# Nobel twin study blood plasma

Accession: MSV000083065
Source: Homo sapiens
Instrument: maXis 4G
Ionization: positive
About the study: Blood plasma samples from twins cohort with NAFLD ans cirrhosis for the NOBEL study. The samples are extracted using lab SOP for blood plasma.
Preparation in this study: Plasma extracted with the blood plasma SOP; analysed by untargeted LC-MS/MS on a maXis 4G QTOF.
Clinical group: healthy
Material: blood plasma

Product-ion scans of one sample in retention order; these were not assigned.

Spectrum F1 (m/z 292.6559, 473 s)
{"moz": [86.0991, 123.1149, 131.0019, 157.9779, 164.9538, 167.0346, 178.0554, 184.0724, 250.8867, 270.8471], "rel": [53, 53, 83, 73, 67, 69, 54, 100, 64, 54]}

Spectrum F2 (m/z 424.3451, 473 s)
{"moz": [85.0284, 157.8927, 167.0256, 184.0721, 196.0456, 323.0199, 340.9674, 359.0539, 390.0515, 424.3423], "rel": [40, 8, 10, 10, 13, 12, 9, 11, 9, 100]}

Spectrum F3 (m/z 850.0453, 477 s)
{"moz": [212.9181, 317.9366, 543.9606, 563.9734, 655.9761, 675.9796, 808.0053, 809.0036, 822.9141, 826.0795], "rel": [11, 11, 11, 16, 13, 18, 100, 13, 12, 10]}

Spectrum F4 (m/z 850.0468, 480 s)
{"moz": [120.0798, 183.9569, 563.9641, 583.9774, 655.9821, 675.9833, 695.9998, 789.9955, 807.9975, 809.0195], "rel": [7, 7, 8, 9, 11, 8, 14, 8, 100, 26]}

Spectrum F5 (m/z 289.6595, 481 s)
{"moz": [86.0974, 95.0827, 104.1059, 166.0629, 181.0278, 184.0552, 184.0753, 224.0035, 231.9239, 240.1009], "rel": [34, 32, 35, 22, 49, 26, 63, 24, 43, 100]}

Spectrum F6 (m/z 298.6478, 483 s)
{"moz": [83.0497, 85.0642, 86.0947, 119.0842, 184.0764, 211.9235, 233.9113, 239.9907, 240.0942, 290.1554], "rel": [53, 52, 53, 59, 66, 53, 58, 93, 62, 100]}

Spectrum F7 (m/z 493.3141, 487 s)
{"moz": [104.1036, 124.9958, 155.0692, 184.0745, 203.0190, 243.1230, 307.8264, 420.6529, 428.1488, 493.3144], "rel": [1, 1, 2, 9, 1, 1, 1, 1, 1, 100]}

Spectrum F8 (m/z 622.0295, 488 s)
{"moz": [245.9349, 248.9166, 267.9400, 289.9417, 329.9579, 475.9957, 477.9929, 540.0087, 558.0294, 622.0311], "rel": [5, 3, 5, 3, 4, 3, 4, 12, 3, 100]}

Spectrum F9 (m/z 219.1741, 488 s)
{"moz": [96.0960, 97.9715, 101.0117, 102.9496, 135.9303, 153.9386, 159.1284, 176.9525, 202.8962, 219.1768], "rel": [8, 7, 8, 9, 38, 15, 8, 7, 8, 100]}

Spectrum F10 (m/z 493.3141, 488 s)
{"moz": [86.1012, 104.1050, 124.9979, 136.9311, 184.0735, 331.6962, 453.1154, 459.1038, 478.3239, 493.3144], "rel": [6, 12, 11, 8, 50, 8, 8, 7, 10, 100]}

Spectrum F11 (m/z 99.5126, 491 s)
{"moz": [78.9993, 79.9986, 82.9966, 85.0216, 87.0040, 88.0045, 89.0009, 96.0082, 97.0089, 98.0060], "rel": [6, 7, 8, 10, 26, 28, 15, 7, 100, 29]}

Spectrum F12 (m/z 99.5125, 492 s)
{"moz": [78.9988, 87.0039, 88.0051, 89.0021, 96.0101, 97.0094, 97.0316, 98.0019], "rel": [39, 13, 44, 22, 14, 100, 6, 15]}

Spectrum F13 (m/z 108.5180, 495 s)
{"moz": [77.9982, 86.0105, 86.9839, 95.0117, 96.0103, 97.0073, 98.0152], "rel": [75, 60, 69, 100, 84, 38, 55]}

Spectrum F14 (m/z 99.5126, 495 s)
{"moz": [78.9992, 83.9955, 87.0046, 87.9688, 88.0047, 89.0039, 92.9478, 96.0109, 97.0097, 98.0072], "rel": [23, 9, 12, 9, 84, 8, 7, 7, 100, 12]}

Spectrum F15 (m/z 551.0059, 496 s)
{"moz": [104.1043, 105.1115, 184.0760, 418.9997, 473.7722, 478.7520, 528.0053, 537.9860, 548.3778, 549.4298], "rel": [20, 20, 99, 21, 23, 21, 45, 32, 100, 20]}

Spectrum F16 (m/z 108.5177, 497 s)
{"moz": [77.9989, 78.8848, 79.0572, 82.0009, 86.0080, 87.0048, 92.9814, 97.0105, 97.0348, 98.0133], "rel": [7, 13, 7, 9, 17, 100, 8, 24, 11, 37]}

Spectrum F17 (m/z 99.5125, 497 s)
{"moz": [77.9975, 78.9611, 78.9981, 79.9971, 87.0047, 88.0047, 89.0008, 96.0111, 97.0100, 98.0076], "rel": [6, 6, 17, 8, 17, 89, 15, 14, 100, 48]}

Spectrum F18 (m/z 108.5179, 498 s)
{"moz": [77.9958, 81.9996, 85.0196, 86.0077, 87.0042, 89.0059, 95.0115, 96.0120, 98.0150, 106.0142], "rel": [22, 12, 16, 13, 100, 13, 11, 41, 48, 14]}

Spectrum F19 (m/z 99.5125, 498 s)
{"moz": [78.9991, 80.0001, 88.0055, 91.0106, 92.0017, 94.9428, 96.0097, 97.0095, 97.9795, 98.0073], "rel": [5, 5, 71, 5, 8, 4, 37, 100, 4, 19]}

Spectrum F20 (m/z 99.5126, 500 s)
{"moz": [78.9992, 79.9996, 83.9971, 87.0044, 88.0044, 89.0024, 93.0031, 96.0101, 97.0097, 98.0074], "rel": [32, 6, 11, 14, 81, 11, 5, 14, 100, 32]}

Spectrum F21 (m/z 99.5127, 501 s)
{"moz": [77.9974, 78.9997, 84.9953, 86.9996, 88.0052, 88.0230, 89.0029, 96.0097, 97.0099, 98.0064], "rel": [14, 37, 23, 12, 45, 9, 23, 19, 100, 27]}

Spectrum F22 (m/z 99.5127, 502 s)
{"moz": [78.9981, 80.0089, 87.0033, 88.0043, 88.0283, 89.0030, 90.0072, 96.0110, 97.0099, 98.0067], "rel": [6, 3, 29, 59, 4, 12, 5, 7, 100, 32]}

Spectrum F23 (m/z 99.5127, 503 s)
{"moz": [79.0004, 79.9960, 87.0035, 88.0043, 88.0224, 89.0038, 96.0120, 96.9777, 97.0102, 98.0073], "rel": [8, 6, 13, 43, 9, 20, 13, 6, 100, 22]}

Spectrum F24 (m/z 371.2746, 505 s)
{"moz": [94.8965, 149.0736, 187.0760, 216.9780, 261.1189, 264.2710, 309.1903, 351.0725, 367.8656, 371.2792], "rel": [13, 13, 12, 12, 12, 14, 12, 11, 11, 100]}

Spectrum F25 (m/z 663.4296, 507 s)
{"moz": [104.1047, 119.0293, 292.0371, 375.9499, 376.7735, 469.2486, 612.6844, 615.6399, 621.9788, 663.4299], "rel": [7, 6, 6, 7, 6, 6, 6, 6, 6, 100]}

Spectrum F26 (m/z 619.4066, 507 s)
{"moz": [212.9159, 241.9469, 250.9109, 269.9363, 285.9561, 349.9649, 413.9737, 477.9782, 540.0103, 619.4026], "rel": [13, 10, 12, 11, 15, 15, 24, 16, 26, 100]}

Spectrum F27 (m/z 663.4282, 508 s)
{"moz": [166.0607, 184.0734, 240.8465, 247.8522, 404.8591, 418.7585, 445.0826, 542.6473, 645.3818, 663.4295], "rel": [10, 19, 13, 10, 12, 9, 14, 10, 10, 100]}

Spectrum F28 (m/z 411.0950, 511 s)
{"moz": [86.0965, 227.9873, 230.8397, 251.9137, 279.9330, 331.3011, 341.1840, 378.9534, 380.2650, 411.0982], "rel": [17, 15, 15, 17, 22, 16, 19, 18, 18, 100]}

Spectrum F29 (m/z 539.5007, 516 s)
{"moz": [184.0697, 197.9461, 282.3030, 295.1192, 448.7959, 507.4964, 507.9917, 516.5051, 536.8246, 537.3463], "rel": [31, 20, 25, 21, 19, 100, 23, 34, 28, 21]}

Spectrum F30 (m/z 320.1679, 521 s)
{"moz": [213.9187, 237.9902, 240.1025, 250.8940, 256.0212, 277.0170, 308.6817, 311.0308, 316.0207, 318.0294], "rel": [73, 79, 100, 63, 91, 70, 71, 83, 70, 90]}

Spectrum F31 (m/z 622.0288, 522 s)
{"moz": [104.1086, 184.0746, 248.9195, 289.9405, 309.9505, 331.9527, 413.9713, 540.0140, 558.0143, 622.0305], "rel": [5, 12, 6, 5, 6, 5, 6, 16, 5, 100]}

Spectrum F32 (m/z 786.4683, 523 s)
{"moz": [124.9998, 166.1260, 184.0740, 185.0759, 246.0674, 281.1259, 292.9574, 581.3316, 784.5947, 786.4709], "rel": [8, 4, 100, 6, 3, 4, 4, 3, 10, 14]}

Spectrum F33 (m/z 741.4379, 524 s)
{"moz": [183.0194, 184.0714, 197.1297, 213.1089, 214.0815, 221.1031, 271.1548, 403.1911, 562.3066, 741.4399], "rel": [2, 6, 2, 2, 2, 2, 5, 2, 2, 100]}

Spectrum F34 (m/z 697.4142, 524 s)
{"moz": [124.9981, 174.9059, 184.0740, 185.0758, 271.1170, 282.1368, 359.1879, 380.2719, 446.2242, 697.4137], "rel": [6, 2, 55, 3, 3, 3, 3, 2, 2, 100]}

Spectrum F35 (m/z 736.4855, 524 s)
{"moz": [147.0815, 189.1430, 205.0963, 233.1932, 247.8507, 277.2189, 410.2994, 509.5900, 669.3505, 736.4893], "rel": [19, 14, 22, 25, 13, 17, 13, 15, 28, 100]}

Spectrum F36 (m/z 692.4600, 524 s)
{"moz": [183.0601, 205.0993, 260.0882, 277.2248, 277.7872, 331.1393, 531.2094, 625.3227, 651.5461, 692.4572], "rel": [15, 15, 16, 15, 14, 14, 14, 14, 14, 100]}

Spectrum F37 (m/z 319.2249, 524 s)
{"moz": [155.9292, 166.9452, 171.1009, 174.8995, 179.1413, 200.8385, 201.8689, 256.0204, 269.2281, 319.2252], "rel": [16, 15, 19, 24, 18, 19, 15, 18, 15, 100]}

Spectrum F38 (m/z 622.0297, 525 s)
{"moz": [184.0730, 191.9563, 246.9225, 247.9317, 269.9342, 288.9295, 393.9775, 477.9998, 540.0042, 622.0302], "rel": [10, 7, 6, 6, 7, 7, 9, 9, 16, 100]}

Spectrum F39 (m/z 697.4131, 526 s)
{"moz": [124.9995, 184.0743, 185.0767, 237.1134, 316.0721, 334.9622, 362.7696, 436.0133, 621.6411, 697.4154], "rel": [6, 55, 3, 3, 4, 3, 3, 3, 4, 100]}

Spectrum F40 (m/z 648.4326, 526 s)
{"moz": [121.0626, 123.1195, 205.1076, 227.0922, 233.1918, 277.2089, 286.9981, 317.1632, 626.1987, 648.4285], "rel": [8, 8, 14, 15, 12, 8, 11, 8, 10, 100]}

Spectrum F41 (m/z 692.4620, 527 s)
{"moz": [126.0028, 175.1007, 184.0763, 185.0822, 272.1495, 275.2392, 277.2128, 309.0903, 315.1895, 692.4529], "rel": [18, 23, 37, 35, 16, 18, 17, 20, 20, 100]}

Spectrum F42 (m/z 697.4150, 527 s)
{"moz": [124.9972, 184.0733, 287.1374, 329.1615, 514.3705, 551.5211, 579.0212, 650.6164, 694.4503, 697.4153], "rel": [15, 100, 5, 5, 5, 6, 5, 5, 6, 76]}

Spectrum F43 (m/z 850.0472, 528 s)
{"moz": [135.1152, 184.0729, 245.9405, 248.9128, 269.9327, 377.8177, 675.9805, 807.9960, 808.9937, 850.0554], "rel": [9, 19, 11, 13, 9, 9, 12, 100, 15, 24]}

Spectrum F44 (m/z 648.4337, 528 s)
{"moz": [243.0844, 249.1358, 265.0616, 294.8396, 419.8117, 427.0296, 468.1912, 480.2982, 533.8260, 648.4355], "rel": [15, 15, 15, 15, 19, 15, 15, 15, 20, 100]}

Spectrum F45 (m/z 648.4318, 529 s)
{"moz": [147.0783, 165.0916, 184.0788, 194.1934, 255.0791, 404.3324, 481.1320, 544.7019, 581.2944, 648.4399], "rel": [16, 20, 16, 16, 20, 18, 23, 18, 19, 100]}

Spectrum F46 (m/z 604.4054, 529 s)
{"moz": [133.0827, 155.0121, 205.1132, 233.1853, 271.1502, 287.1063, 341.3051, 342.3045, 559.4031, 604.4086], "rel": [22, 24, 15, 20, 15, 19, 22, 29, 16, 100]}

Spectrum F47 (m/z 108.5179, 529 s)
{"moz": [79.0011, 86.0086, 87.0047, 88.0039, 88.0237, 94.0117, 96.0093, 97.0093, 98.0049, 105.0139], "rel": [18, 17, 100, 37, 19, 17, 54, 41, 21, 18]}

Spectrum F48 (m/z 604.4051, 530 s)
{"moz": [165.0902, 184.0723, 233.1899, 259.2122, 277.1609, 341.3047, 383.9995, 447.2580, 455.2724, 604.4047], "rel": [15, 18, 18, 12, 14, 54, 13, 20, 12, 100]}

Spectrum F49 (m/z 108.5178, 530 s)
{"moz": [82.9963, 85.9984, 87.0043, 88.0020, 96.0121, 97.0075, 98.0109, 105.0168, 105.0387, 106.0135], "rel": [14, 14, 100, 22, 28, 13, 20, 23, 18, 20]}

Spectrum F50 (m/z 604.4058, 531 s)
{"moz": [124.0449, 147.0799, 155.1007, 165.0235, 187.0009, 196.9493, 263.8806, 447.7564, 559.6662, 604.4035], "rel": [17, 19, 16, 17, 16, 17, 18, 17, 20, 100]}

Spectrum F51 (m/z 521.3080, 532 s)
{"moz": [104.1082, 125.0012, 126.0470, 143.9934, 183.0617, 184.0747, 230.1085, 498.5120, 519.2950, 521.3109], "rel": [13, 7, 5, 5, 5, 42, 5, 11, 6, 100]}

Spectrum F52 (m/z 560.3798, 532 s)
{"moz": [160.0101, 161.0795, 184.0673, 258.8317, 277.2191, 316.1476, 341.0189, 515.3536, 536.6552, 560.3842], "rel": [15, 19, 15, 14, 14, 15, 15, 26, 16, 100]}

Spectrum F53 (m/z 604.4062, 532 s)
{"moz": [147.0806, 153.0189, 251.8281, 276.9223, 307.9790, 341.2996, 341.3284, 497.2873, 581.0700, 604.4033], "rel": [21, 17, 19, 17, 21, 19, 19, 20, 20, 100]}

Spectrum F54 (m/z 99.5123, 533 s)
{"moz": [77.9985, 78.9999, 85.0216, 87.0042, 88.0047, 89.0022, 95.9951, 96.0108, 97.0096, 98.0061], "rel": [5, 18, 4, 11, 95, 14, 4, 27, 100, 27]}

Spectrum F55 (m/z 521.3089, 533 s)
{"moz": [86.0965, 104.1083, 125.0000, 184.0728, 437.0719, 437.8665, 449.3071, 488.0755, 507.5093, 521.3098], "rel": [3, 7, 2, 13, 3, 2, 2, 2, 2, 100]}

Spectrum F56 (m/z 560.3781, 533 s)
{"moz": [217.0156, 222.9387, 245.9417, 334.8712, 341.7024, 366.7079, 418.5134, 463.2614, 476.6654, 556.0145], "rel": [91, 79, 89, 72, 81, 74, 81, 100, 77, 92]}

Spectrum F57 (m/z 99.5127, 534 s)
{"moz": [78.9998, 79.0172, 79.9979, 83.9964, 87.0040, 88.0052, 89.0046, 97.0098, 97.9901, 98.0075], "rel": [24, 3, 5, 5, 16, 57, 12, 100, 3, 20]}

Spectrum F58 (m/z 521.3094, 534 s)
{"moz": [83.0868, 104.1067, 159.9856, 184.0773, 280.9733, 321.7754, 341.3191, 459.7209, 507.5016, 521.3083], "rel": [2, 6, 2, 16, 3, 3, 2, 2, 3, 100]}

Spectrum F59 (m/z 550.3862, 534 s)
{"moz": [104.1049, 115.9625, 117.9591, 184.0711, 526.9838, 527.9917, 528.4910, 528.9999, 536.9993, 550.3810], "rel": [18, 26, 27, 78, 36, 77, 22, 32, 100, 60]}

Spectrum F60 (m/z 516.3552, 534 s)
{"moz": [109.0679, 113.1380, 147.0782, 155.0288, 302.7713, 359.2066, 432.8010, 451.2605, 471.3312, 516.3524], "rel": [18, 19, 19, 18, 18, 20, 19, 21, 24, 100]}
